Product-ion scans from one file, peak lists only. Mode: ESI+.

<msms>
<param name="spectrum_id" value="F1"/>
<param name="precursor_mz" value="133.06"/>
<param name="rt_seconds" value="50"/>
<MZ>79.054 103.054 105.069 118.041</MZ>
<i>443 644 766 1000</i>
</msms>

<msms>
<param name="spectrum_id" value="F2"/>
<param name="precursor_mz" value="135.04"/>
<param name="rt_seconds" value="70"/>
<MZ>77.038 79.054 107.049 125.059</MZ>
<i>710 142 1000 391</i>
</msms>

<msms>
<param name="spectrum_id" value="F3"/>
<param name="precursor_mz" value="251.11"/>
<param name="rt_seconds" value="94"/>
<MZ>208.088 221.096 236.083 251.106</MZ>
<i>112 161 1000 89</i>
</msms>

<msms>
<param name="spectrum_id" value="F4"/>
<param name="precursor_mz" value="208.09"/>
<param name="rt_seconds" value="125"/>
<MZ>55.890 66.079 94.040 110.010 139.834 165.069 193.064 198.861 203.065 208.088</MZ>
<i>55 70 70 58 63 87 1000 79 55 206</i>
</msms>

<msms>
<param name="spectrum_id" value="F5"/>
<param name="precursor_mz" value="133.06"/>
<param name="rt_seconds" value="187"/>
<MZ>79.054 103.054 105.069 118.041</MZ>
<i>439 645 749 1000</i>
</msms>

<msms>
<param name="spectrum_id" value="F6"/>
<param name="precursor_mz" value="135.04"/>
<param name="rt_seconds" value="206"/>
<MZ>77.038 79.054 92.025 107.049 125.059</MZ>
<i>691 140 45 1000 344</i>
</msms>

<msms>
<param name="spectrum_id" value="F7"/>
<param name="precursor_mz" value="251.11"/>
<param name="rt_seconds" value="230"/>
<MZ>208.088 221.096 236.083 251.106</MZ>
<i>115 165 1000 81</i>
</msms>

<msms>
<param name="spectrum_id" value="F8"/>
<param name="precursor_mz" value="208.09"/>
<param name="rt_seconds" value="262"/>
<MZ>59.923 66.011 70.055 81.002 115.970 189.153 189.177 193.064 198.865 208.088</MZ>
<i>57 60 66 60 60 58 91 1000 68 150</i>
</msms>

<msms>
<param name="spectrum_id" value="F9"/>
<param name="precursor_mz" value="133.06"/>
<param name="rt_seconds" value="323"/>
<MZ>79.054 103.054 105.069 118.041</MZ>
<i>437 632 769 1000</i>
</msms>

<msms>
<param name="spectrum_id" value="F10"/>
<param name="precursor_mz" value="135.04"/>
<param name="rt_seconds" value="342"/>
<MZ>77.038 79.054 107.049 125.059</MZ>
<i>697 142 1000 349</i>
</msms>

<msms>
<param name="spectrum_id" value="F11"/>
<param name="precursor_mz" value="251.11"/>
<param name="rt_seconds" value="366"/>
<MZ>208.088 221.096 236.083</MZ>
<i>107 165 1000</i>
</msms>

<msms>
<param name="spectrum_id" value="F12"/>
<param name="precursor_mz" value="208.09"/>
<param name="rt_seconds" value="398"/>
<MZ>79.954 159.936 165.069 189.154 189.167 189.183 193.064 194.785 198.864 208.088</MZ>
<i>63 63 72 80 87 93 1000 61 153 180</i>
</msms>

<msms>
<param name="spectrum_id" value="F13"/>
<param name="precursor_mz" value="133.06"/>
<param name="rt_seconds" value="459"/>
<MZ>77.038 79.054 103.054 105.069 118.041</MZ>
<i>48 446 641 785 1000</i>
</msms>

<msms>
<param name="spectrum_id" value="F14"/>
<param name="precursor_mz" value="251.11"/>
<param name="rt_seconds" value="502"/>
<MZ>208.088 221.096 236.083 251.106</MZ>
<i>118 165 1000 76</i>
</msms>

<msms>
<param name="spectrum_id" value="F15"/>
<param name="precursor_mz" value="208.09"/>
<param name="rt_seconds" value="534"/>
<MZ>165.069 189.143 189.148 189.156 189.168 189.175 193.064 198.863 201.210 208.088</MZ>
<i>138 63 71 79 110 96 1000 71 83 177</i>
</msms>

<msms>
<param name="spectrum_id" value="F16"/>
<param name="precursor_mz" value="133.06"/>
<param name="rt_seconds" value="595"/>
<MZ>79.054 103.054 105.069 118.041</MZ>
<i>418 621 765 1000</i>
</msms>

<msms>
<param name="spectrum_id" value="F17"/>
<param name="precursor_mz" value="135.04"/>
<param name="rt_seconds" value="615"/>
<MZ>77.038 79.054 107.049 125.059</MZ>
<i>701 138 1000 343</i>
</msms>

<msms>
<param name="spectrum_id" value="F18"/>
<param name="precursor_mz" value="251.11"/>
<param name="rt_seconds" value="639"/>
<MZ>208.088 221.096 236.083</MZ>
<i>110 154 1000</i>
</msms>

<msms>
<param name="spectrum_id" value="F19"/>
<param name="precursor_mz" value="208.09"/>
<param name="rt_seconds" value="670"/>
<MZ>53.992 88.053 165.069 189.153 189.167 189.177 193.064 194.182 201.208 208.088</MZ>
<i>60 61 115 58 85 61 1000 58 81 182</i>
</msms>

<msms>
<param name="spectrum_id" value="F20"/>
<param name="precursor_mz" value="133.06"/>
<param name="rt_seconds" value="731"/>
<MZ>79.054 103.054 105.069 118.041</MZ>
<i>439 648 769 1000</i>
</msms>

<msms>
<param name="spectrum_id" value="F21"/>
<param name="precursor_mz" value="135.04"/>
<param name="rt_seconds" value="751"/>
<MZ>77.038 79.054 92.025 107.049 125.059</MZ>
<i>731 152 43 1000 325</i>
</msms>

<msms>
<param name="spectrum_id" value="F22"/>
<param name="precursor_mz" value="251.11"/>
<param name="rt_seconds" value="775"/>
<MZ>208.088 221.096 236.083</MZ>
<i>111 163 1000</i>
</msms>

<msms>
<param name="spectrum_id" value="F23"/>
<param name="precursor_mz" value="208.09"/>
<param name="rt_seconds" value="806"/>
<MZ>77.940 111.078 119.064 136.146 165.069 171.147 189.142 193.064 198.861 208.087</MZ>
<i>60 60 56 59 101 58 58 1000 77 169</i>
</msms>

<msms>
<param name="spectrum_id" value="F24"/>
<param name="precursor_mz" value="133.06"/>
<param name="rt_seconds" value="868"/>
<MZ>79.054 103.054 105.069 118.041</MZ>
<i>433 644 739 1000</i>
</msms>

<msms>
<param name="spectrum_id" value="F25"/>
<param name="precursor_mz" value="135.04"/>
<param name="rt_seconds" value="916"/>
<MZ>77.038 79.054 107.049 125.059</MZ>
<i>672 114 1000 321</i>
</msms>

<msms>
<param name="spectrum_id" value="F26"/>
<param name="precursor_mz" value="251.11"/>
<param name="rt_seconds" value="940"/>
<MZ>208.088 221.096 236.083 251.106</MZ>
<i>123 178 1000 76</i>
</msms>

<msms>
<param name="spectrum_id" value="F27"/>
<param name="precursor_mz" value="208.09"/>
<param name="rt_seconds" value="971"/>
<MZ>62.889 69.079 86.953 165.071 179.222 189.215 193.064 201.218 205.900 208.087</MZ>
<i>59 66 60 112 64 62 1000 92 60 166</i>
</msms>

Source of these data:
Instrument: LTQ Orbitrap
Sample: material: polyphenol standard compound; run type: standard; extract: 75% methanol with 0.1% formic acid
Dataset: MSn study of polyphenol standards
MassIVE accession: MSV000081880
